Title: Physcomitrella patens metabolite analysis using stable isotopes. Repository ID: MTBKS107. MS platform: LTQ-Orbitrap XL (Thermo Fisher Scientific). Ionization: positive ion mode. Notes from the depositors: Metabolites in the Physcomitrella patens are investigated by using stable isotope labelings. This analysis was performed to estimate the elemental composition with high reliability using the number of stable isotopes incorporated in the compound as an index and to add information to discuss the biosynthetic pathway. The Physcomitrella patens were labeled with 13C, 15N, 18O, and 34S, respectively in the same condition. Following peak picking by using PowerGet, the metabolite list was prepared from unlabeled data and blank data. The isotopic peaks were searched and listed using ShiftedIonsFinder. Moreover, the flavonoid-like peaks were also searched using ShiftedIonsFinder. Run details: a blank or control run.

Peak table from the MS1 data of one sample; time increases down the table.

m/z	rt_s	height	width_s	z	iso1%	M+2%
538.431	3328	3.1e4	34	-	-	-
603.430	3328	1.6e4	61	-	-	-
579.350	3328	1.5e4	45	-	-	-
491.405	3328	1.4e4	19	-	-	-
198.188	3328	1.2e4	49	-	-	-
788.574	3328	1.2e4	10	-	-	-
360.238	3328	1.1e4	78	-	-	-
545.345	3328	9.9e3	13	-	-	-
558.436	3328	8.6e3	21	-	-	-
598.504	3328	8.2e3	78	-	-	-
860.326	3328	8.0e3	26	-	-	-
734.542	3328	7.8e3	26	-	-	-
547.432	3330	1.7e4	13	-	-	-
502.376	3330	1.4e4	39	-	-	-
533.424	3330	9.2e3	11	-	-	-
716.567	3330	8.8e3	31	-	-	-
667.607	3330	8.4e3	21	-	-	-
535.432	3330	7.2e3	21	-	-	-
962.647	3330	6.8e3	29	-	-	-
500.431	3330	6.6e3	21	-	-	-
423.387	3333	1.7e4	16	-	-	-
564.447	3333	1.5e4	19	-	-	-
589.414	3333	1.1e4	49	-	-	-
608.364	3333	6.0e3	26	-	-	-
593.366	3336	2.4e4	19	-	-	-
617.445	3336	2.2e4	19	-	-	-
640.499	3336	1.3e4	11	-	-	-
965.296	3336	1.3e4	42	1	89	-
656.546	3336	1.3e4	197	-	-	-
536.416	3336	1.1e4	34	-	-	-
560.416	3336	9.3e3	44	-	-	-
436.290	3336	8.0e3	41	-	-	-
297.082	3336	7.5e3	21	-	-	-
626.375	3336	6.4e3	36	-	-	-
704.458	3336	6.3e3	19	-	-	-
702.479	3338	1.7e4	52	-	-	-
600.468	3338	1.3e4	21	-	-	-
891.277	3338	1.1e4	31	-	-	-
554.426	3338	8.4e3	24	-	-	-
422.238	3338	7.9e3	36	-	-	-
